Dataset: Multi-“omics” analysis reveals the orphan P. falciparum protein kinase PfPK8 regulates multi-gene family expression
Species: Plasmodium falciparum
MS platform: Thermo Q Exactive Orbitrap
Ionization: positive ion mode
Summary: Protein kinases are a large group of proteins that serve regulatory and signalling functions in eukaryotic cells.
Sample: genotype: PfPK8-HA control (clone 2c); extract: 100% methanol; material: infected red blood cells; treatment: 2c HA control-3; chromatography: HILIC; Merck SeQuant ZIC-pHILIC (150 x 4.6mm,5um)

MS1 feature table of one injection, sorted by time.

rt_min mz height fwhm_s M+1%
3.92 598.112 2.7e5 12 -
3.94 1204.319 1.2e6 11 81
3.94 87.287 1.2e6 8 -
3.94 1129.314 1.1e6 10 -
3.94 87.735 1.0e6 6 -
3.94 793.563 9.6e5 10 -
3.94 89.618 5.5e5 20 -
3.95 523.118 8.3e5 7 -
3.95 839.630 7.9e5 10 -
3.95 273.206 3.8e5 7 -
3.97 471.373 8.7e5 4 -
3.97 389.111 7.3e5 9 -
3.97 189.892 4.0e5 10 -
3.98 822.600 1.2e6 17 -
3.98 360.274 6.0e5 8 -
4.00 86.728 1.1e6 6 -
4.00 804.553 1.0e6 17 -
4.00 346.258 9.3e5 6 -
4.00 830.568 8.6e5 13 -
4.01 1206.314 1.0e6 19 -
4.01 190.269 4.8e5 32 -
4.03 271.226 1.1e6 5 -
4.05 87.287 1.4e6 8 -
4.05 87.063 1.2e6 17 -
4.05 89.954 1.1e6 11 -
4.05 797.588 1.1e6 7 -
4.05 758.713 9.9e5 5 -
4.05 752.519 7.5e5 7 -
4.05 332.243 7.0e5 10 -
4.06 297.082 1.3e6 16 -
4.06 739.510 1.2e6 4 -
4.06 90.066 8.9e5 18 -
4.06 820.585 4.0e5 14 -
4.06 86.839 3.3e5 17 -
4.06 128.070 3.2e5 10 -
4.08 705.524 1.3e6 16 -
4.08 690.505 1.3e6 11 -
4.08 502.316 9.2e5 18 -
4.08 87.846 4.1e5 27 -
4.08 184.067 4.0e5 28 -
4.08 332.119 3.9e5 10 -
4.08 276.728 3.8e5 17 -
4.08 92.957 3.8e5 20 -
4.08 466.124 3.4e5 5 -
4.09 184.074 6.0e5 85 -
4.09 759.644 5.2e5 25 -
4.09 189.640 4.0e5 17 -
4.11 86.066 9.7e5 9 -
4.11 777.616 9.1e5 16 -
4.12 245.174 9.5e5 10 -
4.12 90.178 4.1e5 17 -
4.14 304.212 9.4e5 9 -
4.15 678.507 1.1e6 16 -
4.15 87.287 1.1e6 8 -
4.15 290.196 8.5e5 16 -
4.17 279.159 1.2e6 8 -
4.17 732.622 4.6e5 12 -
4.17 86.178 3.7e5 24 -
4.17 371.264 3.6e5 11 -
4.21 667.622 1.2e6 10 -
4.21 231.159 1.0e6 7 -
4.21 645.207 7.0e5 6 -
4.21 756.625 4.8e5 12 -
4.21 243.170 4.4e5 21 -
4.21 283.282 3.4e5 12 -
4.23 453.844 7.7e5 11 -
4.24 637.561 9.7e5 13 -
4.24 671.923 9.6e5 5 -
4.26 729.578 1.4e6 5 -
4.26 641.851 1.2e6 11 -
4.26 693.640 1.0e6 6 -
4.26 614.491 6.4e5 6 -
4.27 692.522 1.2e6 12 -
4.27 680.931 1.0e6 9 -
4.27 664.291 9.4e5 5 -
4.27 672.025 8.5e5 4 -
4.27 339.289 4.0e5 7 -
4.29 627.497 1.3e6 12 -
4.29 646.298 1.3e6 26 -
4.29 695.660 1.2e6 13 -
4.29 149.023 7.5e5 8 -
4.30 609.887 1.1e6 9 -
4.30 217.143 9.9e5 5 -
4.30 298.274 7.6e5 6 -
4.32 631.955 9.4e5 6 -
4.34 618.690 1.3e6 9 -
4.34 708.545 1.2e6 15 -
4.34 731.603 1.2e6 8 -
4.34 626.730 1.2e6 7 -
4.34 705.582 1.1e6 8 -
4.34 605.683 9.0e5 10 -
4.34 617.278 7.5e5 7 -
4.35 651.189 1.3e6 22 138
4.35 618.793 1.2e6 6 -
4.35 690.323 1.0e6 6 -
4.35 691.938 9.1e5 11 -
4.35 640.403 9.0e5 3 -
4.35 190.395 4.7e5 111 -
4.37 614.592 1.3e6 11 -
4.37 646.742 1.3e6 20 -
